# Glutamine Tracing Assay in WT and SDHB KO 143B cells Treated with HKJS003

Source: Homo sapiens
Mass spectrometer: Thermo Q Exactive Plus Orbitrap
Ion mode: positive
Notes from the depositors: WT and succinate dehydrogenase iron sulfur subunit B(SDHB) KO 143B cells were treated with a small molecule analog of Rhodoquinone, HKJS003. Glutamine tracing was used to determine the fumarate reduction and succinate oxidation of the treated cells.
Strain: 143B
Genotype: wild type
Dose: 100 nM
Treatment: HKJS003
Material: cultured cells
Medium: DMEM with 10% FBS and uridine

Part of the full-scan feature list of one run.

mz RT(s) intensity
243.053 351 2.5e5
191.085 351 1.1e5
105.037 351 1.0e5
265.035 351 9.3e4
189.067 351 7.6e4
532.440 351 7.5e4
129.066 351 7.3e4
131.165 351 7.2e4
526.432 351 7.1e4
127.073 351 6.8e4
154.123 351 6.7e4
344.228 351 4.7e4
254.081 351 4.7e4
118.066 352 5.3e5
144.081 352 4.7e5
132.081 352 3.3e5
140.068 352 2.2e5
172.040 352 2.2e5
206.095 352 1.3e5
130.065 352 1.2e5
172.061 352 8.2e4
213.054 352 8.0e4
130.154 352 7.5e4
685.204 352 7.3e4
409.187 352 6.2e4
156.042 352 6.1e4
285.119 352 5.5e4
170.060 353 2.2e5
130.050 353 2.1e5
258.109 353 9.2e4
150.070 353 9.1e4
759.222 353 6.2e4
550.629 353 5.3e4
215.158 353 5.0e4
178.127 353 4.5e4
161.092 353 4.4e4
220.087 355 2.7e5
189.087 355 2.6e5
98.072 355 2.2e5
211.069 355 1.7e5
234.054 355 1.5e5
126.067 355 1.5e5
253.119 355 1.3e5
188.063 355 1.2e5
180.081 355 8.5e4
195.095 355 6.6e4
371.193 355 6.4e4
236.060 355 4.5e4
240.142 355 4.2e4
178.074 356 3.5e5
248.149 356 3.3e5
176.038 356 1.3e5
130.164 356 9.3e4
252.048 356 8.4e4
420.094 356 7.8e4
160.076 356 7.4e4
186.149 356 7.1e4
163.133 356 6.7e4
130.123 356 6.4e4
190.050 356 5.3e4
220.118 358 2.8e5
154.990 358 2.0e5
234.015 358 9.5e4
250.156 358 6.9e4
154.098 358 5.9e4
158.173 358 5.2e4
302.121 358 4.7e4
122.081 358 4.6e4
139.098 358 3.8e4
83.061 359 5.3e5
140.107 359 7.4e4
207.998 359 4.1e4
432.281 359 3.2e4
194.031 361 8.8e4
227.064 361 8.6e4
275.102 361 6.8e4
205.082 361 5.2e4
148.061 361 4.3e4
289.054 361 3.7e4
167.082 361 3.3e4
192.024 362 2.6e5
121.040 362 1.7e5
130.164 362 7.0e4
140.047 362 3.7e4
107.071 362 2.9e4
170.154 362 2.8e4
220.170 362 2.8e4
237.087 363 9.9e4
160.108 363 9.9e4
93.045 363 5.6e4
222.112 363 5.2e4
137.082 363 4.4e4
199.133 363 3.4e4
104.107 365 4.9e5
119.016 365 7.4e4
168.069 365 4.7e4
152.107 365 4.3e4
293.115 365 3.9e4
192.175 365 3.3e4
167.118 365 2.9e4
522.598 365 2.8e4
138.055 366 3.4e5
220.118 366 1.4e5
100.051 366 7.6e4
286.661 366 7.0e4
208.133 366 5.3e4
130.155 366 4.9e4
100.040 366 4.4e4
223.169 366 3.9e4
658.510 366 3.5e4
246.152 366 3.4e4
324.217 366 2.4e4
282.049 368 2.3e5
178.087 368 1.8e5
158.986 368 1.0e5
477.163 368 4.2e4
267.072 369 1.7e5
271.133 369 9.9e4
105.045 369 7.4e4
487.179 369 7.2e4
184.072 369 6.9e4
168.066 369 6.1e4
420.332 369 4.9e4
186.061 369 4.1e4
288.057 369 4.0e4
160.902 369 3.4e4
663.454 369 2.9e4
100.022 369 2.4e4
150.128 369 2.4e4
113.048 371 3.5e5
157.061 371 2.0e5
228.098 371 1.6e5
245.090 371 1.2e5
322.187 371 8.5e4
205.119 371 7.6e4
166.065 371 7.1e4
168.077 371 6.2e4
283.130 371 5.1e4
198.017 371 3.8e4
120.973 371 3.8e4
168.946 371 3.8e4
126.078 371 3.2e4
188.129 371 3.2e4
283.117 371 2.9e4
122.007 372 6.9e4
158.027 372 6.1e4
212.033 372 5.8e4
393.298 372 4.7e4
97.992 372 4.7e4
212.129 372 4.6e4
142.098 372 3.0e4
222.098 372 2.8e4
439.383 372 2.6e4
135.081 372 2.5e4
144.928 374 2.4e5
170.118 374 2.0e5
150.078 374 9.3e4
186.944 374 6.7e4
82.014 374 4.2e4
166.975 374 4.0e4
138.103 374 3.8e4
199.133 374 3.7e4
113.060 374 3.3e4
313.108 374 2.8e4
117.066 374 2.8e4
296.052 374 2.5e4
111.092 375 5.1e5
301.142 375 4.7e4
234.918 375 3.6e4
84.064 375 3.3e4
264.125 375 3.0e4
285.137 377 3.5e4
269.248 377 3.4e4
182.048 378 1.7e5
146.027 378 9.8e4
405.200 378 5.1e4
130.165 378 4.2e4
468.390 378 2.9e4
263.082 378 2.7e4
204.134 379 4.1e5
188.105 379 6.4e4
163.076 379 3.0e4
180.045 379 2.4e4
187.108 381 3.1e5
220.041 381 6.7e4
78.956 381 5.5e4
226.012 381 5.2e4
232.170 381 3.1e4
185.129 381 2.7e4
238.012 382 1.2e5
221.075 382 1.1e5
192.125 382 8.0e4
193.122 382 7.6e4
166.098 382 4.1e4
148.097 384 5.1e5
174.039 384 1.2e5
288.228 384 8.5e4
74.024 384 6.2e4
186.076 384 5.9e4
319.109 384 5.6e4
216.049 384 5.3e4
267.059 384 5.2e4
217.068 384 4.9e4
164.120 384 3.8e4
314.269 384 3.6e4
79.022 385 3.0e5
204.087 385 1.2e5
267.158 385 9.2e4
155.129 385 9.1e4
357.147 385 7.1e4
250.180 385 6.1e4
126.055 385 4.7e4
144.175 385 4.2e4
234.185 385 3.9e4
81.070 385 3.4e4
385.178 385 2.9e4
194.103 387 9.6e4
418.177 387 8.5e4
176.092 387 5.3e4
178.024 387 5.3e4
216.030 387 5.2e4
143.118 387 4.2e4
380.337 387 3.4e4
113.091 387 3.2e4
140.068 388 1.8e5
245.076 388 1.7e5
258.072 388 1.7e5
257.074 388 1.4e5
127.050 388 1.3e5
222.116 388 1.2e5
274.045 388 7.0e4
126.128 388 5.8e4
341.182 388 5.8e4
224.106 388 5.5e4
314.139 388 5.4e4
238.074 388 4.6e4
279.116 388 4.4e4
160.097 388 4.4e4
300.202 388 4.3e4
165.102 388 4.2e4
365.207 388 4.1e4
149.100 388 4.0e4
167.090 388 3.0e4
237.185 388 2.7e4
84.081 390 3.5e5
301.111 390 1.6e5
217.118 390 1.6e5
198.124 390 1.0e5
247.083 390 9.8e4
203.077 390 7.1e4
341.104 390 5.8e4
186.113 390 5.6e4
160.133 390 5.4e4
175.023 390 5.3e4
212.084 390 4.8e4
226.108 390 4.6e4
124.112 390 4.3e4
383.217 390 3.9e4
222.135 390 3.8e4
105.070 390 3.6e4
116.071 391 5.4e5
288.203 391 3.6e5
320.143 391 1.7e5
158.118 391 1.5e5
204.123 391 1.2e5
257.124 391 1.2e5
396.196 391 1.0e5
257.057 391 1.0e5
313.067 391 8.5e4
760.585 391 7.7e4
314.065 391 7.3e4
260.053 391 6.2e4
313.176 391 5.8e4
488.395 391 5.0e4
221.092 391 4.9e4
168.069 391 4.5e4
746.605 391 4.2e4
281.113 391 4.0e4
308.091 391 3.9e4
175.090 391 3.9e4
127.123 391 3.4e4
222.097 391 3.4e4
298.161 392 2.3e5
374.214 392 1.8e5
291.085 392 1.4e5
196.064 392 1.4e5
373.138 392 6.2e4
315.062 392 4.8e4
123.081 392 3.7e4
129.103 394 4.5e5
222.108 394 2.5e5
194.085 394 1.9e5
112.113 394 1.8e5
256.059 394 9.0e4
270.145 394 8.9e4
263.135 394 8.8e4
227.114 394 8.6e4
356.218 394 8.2e4
155.118 394 6.6e4
400.244 394 6.4e4
150.092 394 5.9e4
286.238 394 5.6e4
760.221 394 5.0e4
220.925 394 4.5e4
163.047 394 4.4e4
178.036 394 4.4e4
188.054 394 4.0e4
164.930 394 3.8e4
280.163 394 3.7e4
247.028 394 3.6e4
124.059 394 3.3e4
136.063 395 4.9e5
202.043 395 1.8e5
118.095 395 1.5e5
105.045 395 1.0e5
72.084 395 8.3e4
289.206 395 5.7e4
293.080 395 5.5e4
142.086 397 8.9e4
166.073 397 7.2e4
145.097 397 6.8e4
153.091 397 4.7e4
238.086 397 4.7e4
190.050 397 4.6e4
215.094 397 4.1e4
319.055 397 3.8e4
178.119 397 3.4e4
322.055 398 3.6e5
121.081 398 2.0e5
120.078 398 1.6e5
136.022 398 1.0e5
152.082 398 6.2e4
152.057 400 3.5e5
284.099 400 3.3e5
72.045 400 4.2e4
185.129 400 3.5e4
101.060 400 3.4e4
150.128 400 3.3e4
133.099 401 2.8e5
134.064 401 6.1e4
686.202 401 5.3e4
251.201 401 4.2e4
156.102 402 3.9e5
119.075 402 2.6e5
123.092 402 1.2e5
560.471 402 5.5e4
81.070 402 4.1e4
116.066 404 5.3e5
119.084 404 4.2e5
116.064 404 1.5e5
98.060 404 8.9e4
115.070 404 4.9e4
131.165 404 4.4e4
82.014 404 4.3e4
142.098 404 4.1e4
160.035 405 3.0e5
122.080 405 1.7e5
166.049 405 8.3e4
241.180 405 8.1e4
220.093 405 6.9e4
209.154 405 6.2e4
169.134 405 6.1e4
310.176 405 5.9e4
168.123 405 4.8e4
184.133 405 4.5e4
200.165 405 3.9e4
138.053 407 2.5e5
73.070 407 1.9e5
124.089 407 9.9e4
143.069 407 9.4e4
94.046 407 6.8e4
142.948 407 6.1e4
184.074 407 5.5e4
388.255 407 5.2e4
165.070 407 4.5e4
157.097 408 5.4e5
104.107 408 5.1e5
71.063 408 4.4e5
235.081 408 2.2e5
227.049 408 2.0e5
163.111 408 1.9e5
327.159 408 1.7e5
363.090 408 1.2e5
142.123 408 1.1e5
105.045 408 9.0e4
138.092 408 8.8e4
171.090 408 8.8e4
141.102 408 8.0e4
137.082 408 7.0e4
106.065 408 6.0e4
182.106 408 5.6e4
164.120 408 5.2e4
162.091 408 5.1e4
223.169 408 4.7e4
159.100 408 3.6e4
137.060 410 1.4e5
182.071 410 1.1e5
522.170 410 7.0e4
227.079 410 6.7e4
97.040 410 6.4e4
